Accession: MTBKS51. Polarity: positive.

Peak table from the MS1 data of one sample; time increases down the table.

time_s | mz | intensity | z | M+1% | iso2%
931 | 686.632 | 5.9e1 | - | - | -
931 | 675.636 | 4.7e1 | - | - | -
931 | 673.629 | 3.9e1 | - | - | -
931 | 760.558 | 3.6e1 | - | - | -
931 | 584.499 | 1.4e2 | - | - | -
931 | 644.583 | 1.2e2 | 1 | 55 | -
931 | 531.454 | 1.1e2 | - | - | -
931 | 554.446 | 8.4e1 | - | - | -
931 | 421.342 | 7.8e1 | - | - | -
931 | 527.423 | 7.0e1 | - | - | -
931 | 433.348 | 5.7e1 | - | - | -
931 | 394.338 | 5.6e1 | - | - | -
932 | 491.427 | 9.1e1 | - | - | -
932 | 619.582 | 8.4e1 | - | - | -
932 | 635.599 | 7.5e1 | - | - | -
932 | 459.336 | 6.2e1 | - | - | -
932 | 441.419 | 4.5e1 | - | - | -
932 | 313.905 | 3.3e1 | - | - | -
932 | 628.554 | 1.2e2 | - | - | -
932 | 529.432 | 1.0e2 | - | - | -
932 | 488.415 | 9.0e1 | - | - | -
932 | 631.575 | 7.0e1 | - | - | -
932 | 528.536 | 6.0e1 | - | - | -
932 | 457.328 | 4.4e1 | - | - | -
932 | 677.658 | 4.3e1 | - | - | -
933 | 450.400 | 1.1e2 | - | - | -
933 | 666.628 | 8.8e1 | - | - | -
933 | 658.618 | 7.3e1 | - | - | -
933 | 426.396 | 7.2e1 | - | - | -
933 | 661.621 | 6.1e1 | - | - | -
933 | 494.799 | 5.3e1 | - | - | -
933 | 704.675 | 4.7e1 | - | - | -
933 | 453.779 | 4.6e1 | - | - | -
933 | 273.163 | 4.5e1 | - | - | -
933 | 351.268 | 4.1e1 | - | - | -
933 | 714.672 | 3.4e1 | - | - | -
933 | 517.441 | 8.8e1 | - | - | -
933 | 440.410 | 8.8e1 | - | - | -
933 | 141.961 | 7.4e1 | - | - | -
933 | 514.517 | 6.4e1 | - | - | -
933 | 513.406 | 6.2e1 | - | - | -
933 | 698.604 | 6.2e1 | - | - | -
933 | 611.600 | 6.1e1 | - | - | -
933 | 761.557 | 3.3e1 | - | - | -
934 | 600.520 | 1.5e2 | - | - | -
934 | 591.548 | 1.3e2 | - | - | -
934 | 553.535 | 1.2e2 | - | - | -
934 | 461.379 | 5.6e1 | - | - | -
934 | 686.646 | 5.2e1 | - | - | -
934 | 302.893 | 3.4e1 | - | - | -
934 | 470.459 | 1.5e2 | - | - | -
934 | 516.441 | 1.3e2 | - | - | -
934 | 483.459 | 1.2e2 | - | - | -
934 | 612.531 | 1.0e2 | - | - | -
934 | 690.658 | 6.0e1 | - | - | -
934 | 394.345 | 5.0e1 | - | - | -
934 | 760.558 | 4.1e1 | - | - | -
934 | 458.357 | 3.8e1 | - | - | -
934 | 432.350 | 3.4e1 | - | - | -
934 | 469.343 | 3.4e1 | - | - | -
935 | 635.612 | 8.7e1 | - | - | -
935 | 660.483 | 4.3e1 | - | - | -
935 | 443.427 | 3.9e1 | - | - | -
935 | 445.321 | 1.0e2 | - | - | -
935 | 284.909 | 1.0e2 | - | - | -
935 | 670.599 | 8.4e1 | - | - | -
935 | 684.584 | 8.1e1 | - | - | -
935 | 451.395 | 7.0e1 | - | - | -
935 | 515.421 | 6.7e1 | - | - | -
935 | 391.288 | 6.5e1 | - | - | -
935 | 468.365 | 6.1e1 | - | - | -
935 | 420.347 | 5.0e1 | - | - | -
935 | 471.354 | 4.4e1 | - | - | -
935 | 365.282 | 3.8e1 | - | - | -
936 | 575.524 | 1.2e2 | - | - | -
936 | 545.469 | 1.1e2 | - | - | -
936 | 467.426 | 1.0e2 | - | - | -
936 | 445.316 | 9.6e1 | - | - | -
936 | 488.409 | 8.9e1 | - | - | -
936 | 485.370 | 8.9e1 | - | - | -
936 | 676.648 | 8.4e1 | - | - | -
936 | 459.347 | 6.9e1 | - | - | -
936 | 411.358 | 6.5e1 | - | - | -
936 | 678.237 | 4.4e1 | - | - | -
936 | 747.553 | 4.4e1 | - | - | -
936 | 716.680 | 4.2e1 | - | - | -
936 | 612.538 | 1.2e2 | - | - | -
936 | 449.370 | 8.8e1 | - | - | -
936 | 442.429 | 7.8e1 | - | - | -
936 | 527.417 | 6.9e1 | - | - | -
936 | 687.622 | 5.8e1 | - | - | -
936 | 458.464 | 3.7e1 | - | - | -
936 | 457.446 | 3.5e1 | - | - | -
937 | 490.427 | 1.5e2 | - | - | -
937 | 605.565 | 1.0e2 | - | - | -
937 | 401.281 | 1.0e2 | - | - | -
937 | 543.447 | 9.0e1 | - | - | -
937 | 652.569 | 5.8e1 | - | - | -
937 | 575.397 | 4.0e1 | - | - | -
937 | 432.338 | 3.7e1 | - | - | -
937 | 662.631 | 1.0e2 | 1 | 51 | -
937 | 595.582 | 9.3e1 | - | - | -
937 | 453.401 | 9.0e1 | - | - | -
937 | 485.478 | 7.7e1 | - | - | -
937 | 619.434 | 5.7e1 | - | - | -
937 | 597.611 | 5.4e1 | - | - | -
938 | 141.987 | 1.1e2 | - | - | -
938 | 487.372 | 8.5e1 | - | - | -
938 | 670.590 | 8.0e1 | - | - | -
938 | 499.396 | 6.6e1 | - | - | -
938 | 554.437 | 5.8e1 | - | - | -
938 | 643.579 | 5.6e1 | - | - | -
938 | 626.555 | 1.1e2 | - | - | -
938 | 396.333 | 9.3e1 | - | - | -
938 | 443.335 | 7.8e1 | - | - | -
938 | 384.344 | 7.8e1 | - | - | -
938 | 447.356 | 7.3e1 | - | - | -
938 | 366.317 | 7.1e1 | - | - | -
938 | 434.365 | 7.0e1 | - | - | -
938 | 611.620 | 6.7e1 | - | - | -
938 | 433.340 | 6.5e1 | - | - | -
938 | 291.250 | 5.3e1 | - | - | -
938 | 286.905 | 4.7e1 | - | - | -
938 | 686.508 | 3.8e1 | - | - | -
939 | 584.502 | 1.5e2 | - | - | -
939 | 449.376 | 8.3e1 | - | - | -
939 | 141.958 | 6.8e1 | - | - | -
939 | 597.485 | 6.2e1 | - | - | -
939 | 489.317 | 3.6e1 | - | - | -
939 | 614.551 | 1.2e2 | - | - | -
939 | 617.564 | 8.7e1 | - | - | -
939 | 633.598 | 8.1e1 | - | - | -
939 | 690.653 | 8.0e1 | - | - | -
939 | 503.429 | 7.7e1 | - | - | -
939 | 353.287 | 3.6e1 | - | - | -
939 | 393.315 | 3.6e1 | - | - | -
940 | 582.578 | 1.5e2 | - | - | -
940 | 519.459 | 1.3e2 | - | - | -
940 | 512.402 | 1.0e2 | - | - | -
940 | 585.498 | 8.7e1 | - | - | -
940 | 678.647 | 8.7e1 | - | - | -
940 | 682.598 | 6.2e1 | - | - | -
940 | 446.343 | 6.1e1 | - | - | -
940 | 486.400 | 5.5e1 | - | - | -
940 | 313.246 | 4.3e1 | - | - | -
940 | 414.395 | 3.8e1 | - | - | -
940 | 355.280 | 3.5e1 | - | - | -
940 | 500.508 | 6.8e1 | - | - | -
940 | 458.457 | 5.6e1 | - | - | -
940 | 583.460 | 4.6e1 | - | - | -
940 | 533.366 | 4.1e1 | - | - | -
941 | 223.988 | 9.8e1 | - | - | -
941 | 674.633 | 9.2e1 | - | - | -
941 | 489.404 | 8.8e1 | - | - | -
941 | 453.404 | 8.6e1 | - | - | -
941 | 459.351 | 7.4e1 | - | - | -
941 | 500.500 | 7.0e1 | - | - | -
941 | 473.365 | 6.7e1 | - | - | -
941 | 406.336 | 4.7e1 | - | - | -
941 | 444.350 | 4.1e1 | - | - | -
941 | 457.337 | 4.1e1 | - | - | -
941 | 598.518 | 1.5e2 | - | - | -
941 | 658.611 | 8.4e1 | - | - | -
941 | 684.601 | 8.3e1 | - | - | -
941 | 245.879 | 6.7e1 | - | - | -
941 | 624.522 | 6.0e1 | - | - | -
941 | 625.633 | 5.7e1 | - | - | -
941 | 694.713 | 3.4e1 | - | - | -
942 | 571.474 | 1.2e2 | - | - | -
942 | 655.570 | 6.2e1 | - | - | -
942 | 217.105 | 3.5e1 | - | - | -
942 | 547.491 | 1.5e2 | - | - | -
942 | 497.475 | 1.4e2 | - | - | -
942 | 640.567 | 1.1e2 | - | - | -
942 | 284.913 | 8.9e1 | - | - | -
942 | 670.599 | 8.0e1 | - | - | -
942 | 447.360 | 7.4e1 | - | - | -
942 | 501.398 | 7.4e1 | - | - | -
942 | 471.467 | 5.8e1 | - | - | -
942 | 142.994 | 5.5e1 | - | - | -
942 | 486.492 | 5.3e1 | - | - | -
942 | 444.342 | 4.6e1 | - | - | -
942 | 716.695 | 4.0e1 | - | - | -
942 | 700.513 | 3.9e1 | - | - | -
943 | 621.598 | 1.0e2 | - | - | -
943 | 141.985 | 1.0e2 | - | - | -
943 | 477.411 | 9.8e1 | - | - | -
943 | 540.429 | 8.5e1 | - | - | -
943 | 442.431 | 7.6e1 | - | - | -
943 | 686.632 | 7.1e1 | - | - | -
943 | 513.404 | 6.6e1 | - | - | -
943 | 425.377 | 6.1e1 | - | - | -
943 | 611.608 | 6.0e1 | - | - | -
943 | 397.340 | 4.6e1 | - | - | -
943 | 412.383 | 4.5e1 | - | - | -
943 | 103.958 | 4.4e1 | - | - | -
943 | 517.439 | 8.5e1 | - | - | -
943 | 645.600 | 6.3e1 | - | - | -
943 | 555.435 | 5.8e1 | - | - | -
943 | 696.606 | 5.7e1 | - | - | -
